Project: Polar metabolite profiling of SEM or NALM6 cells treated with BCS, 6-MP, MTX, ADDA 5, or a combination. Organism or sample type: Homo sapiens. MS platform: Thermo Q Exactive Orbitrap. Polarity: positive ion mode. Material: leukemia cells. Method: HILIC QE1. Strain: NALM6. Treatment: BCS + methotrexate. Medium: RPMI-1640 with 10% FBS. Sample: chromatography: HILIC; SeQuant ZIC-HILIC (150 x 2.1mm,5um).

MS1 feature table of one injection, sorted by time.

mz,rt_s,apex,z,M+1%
665.128,793,1.1e5,-,-
194.044,793,1.0e5,-,-
212.055,793,6.9e4,-,-
286.055,793,6.3e4,-,-
440.942,793,6.2e4,-,-
779.610,793,5.4e4,-,-
258.060,793,4.6e4,-,-
714.892,793,4.5e4,-,-
90.091,793,4.4e4,-,-
168.069,793,3.9e4,-,-
255.097,793,3.7e4,-,-
226.122,793,3.6e4,-,-
382.014,793,3.4e4,-,-
246.181,795,9.2e4,-,-
779.518,795,5.3e4,-,-
147.112,796,7.4e5,1,9
714.641,796,8.6e4,-,-
100.063,803,5.6e5,-,-
137.103,803,4.2e5,-,-
130.086,803,2.2e5,-,-
72.068,803,1.7e5,-,-
128.953,803,1.1e5,-,-
714.809,803,7.1e4,-,-
403.047,803,3.2e4,-,-
99.079,804,7.4e5,-,-
155.127,804,6.8e5,-,-
125.084,804,4.0e5,1,7
124.082,804,2.8e5,-,-
85.039,804,1.7e5,-,-
76.039,804,1.3e5,-,-
191.076,804,4.5e4,-,-
84.081,804,4.5e4,-,-
154.123,804,4.0e4,-,-
199.090,804,3.6e4,-,-
111.066,806,7.4e4,-,-
734.980,806,4.1e4,-,-
714.557,809,4.5e4,-,-
85.039,813,2.2e5,-,-
124.049,813,8.7e4,-,-
99.079,814,7.5e5,-,-
100.063,814,4.4e5,-,-
119.085,814,1.5e5,-,-
72.068,814,1.4e5,-,-
124.094,814,6.9e4,-,-
124.077,814,6.2e4,-,-
120.102,814,3.6e4,-,-
84.044,816,1.1e5,-,-
124.124,818,7.2e4,-,-
366.066,818,5.3e4,-,-
371.021,818,3.4e4,-,-
176.139,819,1.6e5,-,-
136.061,824,6.2e5,-,-
125.084,824,4.4e5,-,-
85.039,824,2.7e5,-,-
126.093,824,6.3e4,-,-
558.986,826,5.0e4,-,-
539.991,826,3.2e4,-,-
171.993,826,3.2e4,-,-
72.081,827,7.5e4,-,-
557.993,827,4.3e4,-,-
141.051,827,3.2e4,-,-
83.060,829,4.1e5,-,-
75.055,829,3.4e5,-,-
124.082,831,2.8e5,-,-
70.065,831,6.7e4,-,-
175.056,831,6.3e4,-,-
235.056,831,5.5e4,-,-
164.034,831,4.1e4,-,-
175.134,831,3.8e4,-,-
177.126,831,3.5e4,-,-
175.102,831,3.4e4,-,-
313.117,831,3.4e4,-,-
197.100,834,6.8e5,-,-
158.092,834,5.2e5,1,6
219.082,834,2.8e5,-,-
175.126,834,2.3e5,-,-
129.138,834,1.4e5,-,-
175.125,834,1.3e5,-,-
167.103,834,7.8e4,-,-
175.180,834,6.5e4,-,-
175.131,834,5.4e4,-,-
213.074,834,5.3e4,-,-
114.102,834,4.9e4,-,-
302.247,834,4.5e4,-,-
371.212,834,3.8e4,-,-
322.992,834,3.6e4,-,-
273.167,834,3.1e4,-,-
176.116,836,5.0e5,1,6
112.112,836,1.7e5,-,-
207.109,836,1.7e5,-,-
130.097,836,1.4e5,-,-
721.505,836,1.2e5,-,-
138.105,836,6.8e4,-,-
157.108,836,6.5e4,-,-
118.079,836,5.5e4,-,-
253.096,836,4.4e4,-,-
185.135,836,4.0e4,-,-
367.093,836,3.9e4,-,-
122.084,836,3.9e4,-,-
462.361,836,3.7e4,-,-
180.074,836,3.4e4,-,-
259.075,836,3.3e4,-,-
452.246,836,3.1e4,-,-
75.055,837,4.5e5,-,-
175.112,837,2.3e5,-,-
155.092,837,1.6e5,-,-
138.066,837,9.7e4,-,-
178.108,837,9.6e4,-,-
167.092,837,4.7e4,-,-
175.106,837,4.3e4,-,-
307.267,837,4.0e4,-,-
208.060,837,3.2e4,-,-
83.060,839,7.5e5,1,5
125.084,839,6.1e5,1,10
102.055,839,4.1e5,-,-
176.139,839,2.8e5,-,-
114.066,839,2.6e5,-,-
154.990,839,1.9e5,-,-
140.082,839,1.3e5,-,-
175.108,839,1.2e5,-,-
104.107,839,9.8e4,-,-
124.123,839,9.4e4,-,-
81.045,839,9.3e4,-,-
70.065,839,8.3e4,-,-
191.113,839,6.3e4,-,-
166.108,839,6.1e4,-,-
99.055,839,5.7e4,-,-
88.021,839,5.7e4,-,-
229.091,839,5.6e4,-,-
198.104,839,5.0e4,-,-
428.036,839,5.0e4,-,-
171.087,839,4.8e4,-,-
119.081,839,4.6e4,-,-
174.087,839,4.1e4,-,-
97.076,839,4.0e4,-,-
439.223,839,3.9e4,-,-
97.039,839,3.8e4,-,-
179.027,839,3.7e4,-,-
206.044,839,3.5e4,-,-
112.087,839,3.2e4,-,-
166.064,839,3.1e4,-,-
100.063,841,6.8e5,-,-
72.068,841,2.1e5,-,-
149.082,841,6.4e4,-,-
137.082,841,5.9e4,-,-
84.055,841,3.4e4,-,-
121.076,841,3.4e4,-,-
126.066,842,6.8e4,-,-
201.123,842,3.7e4,-,-
153.077,844,1.6e5,-,-
112.050,844,9.2e4,-,-
179.093,846,1.6e5,-,-
196.119,846,1.5e5,-,-
195.135,846,5.5e4,-,-
100.076,846,4.0e4,-,-
126.093,847,1.1e5,-,-
184.130,847,7.9e4,-,-
113.963,847,4.7e4,-,-
364.023,847,4.5e4,-,-
164.070,847,3.1e4,-,-
76.039,849,3.4e5,-,-
152.034,849,1.2e5,-,-
115.050,849,8.3e4,-,-
124.094,849,7.3e4,-,-
184.060,849,5.2e4,-,-
137.034,849,3.8e4,-,-
182.044,849,3.7e4,-,-
197.001,849,3.7e4,-,-
111.066,850,8.8e4,-,-
85.076,850,7.2e4,-,-
205.060,850,4.9e4,-,-
194.044,850,4.7e4,-,-
322.992,850,4.7e4,-,-
100.039,850,4.6e4,-,-
170.044,850,4.2e4,-,-
128.107,850,4.2e4,-,-
158.986,850,4.1e4,-,-
208.045,850,3.6e4,-,-
184.124,852,2.3e5,-,-
203.102,852,8.5e4,-,-
172.024,852,5.5e4,-,-
164.081,852,3.7e4,-,-
442.036,852,3.6e4,-,-
168.011,852,3.5e4,-,-
172.096,852,3.3e4,-,-
242.065,852,3.1e4,-,-
221.055,854,5.0e4,-,-
192.076,854,4.7e4,-,-
166.086,854,3.7e4,-,-
175.127,855,1.5e5,-,-
508.002,855,5.4e4,-,-
152.056,857,9.0e4,-,-
206.055,857,3.8e4,-,-
254.120,857,3.6e4,-,-
152.107,857,3.1e4,-,-
183.040,857,3.1e4,-,-
175.129,859,5.8e4,-,-
162.066,862,4.1e4,-,-
315.174,862,3.9e4,-,-
188.175,864,1.9e5,-,-
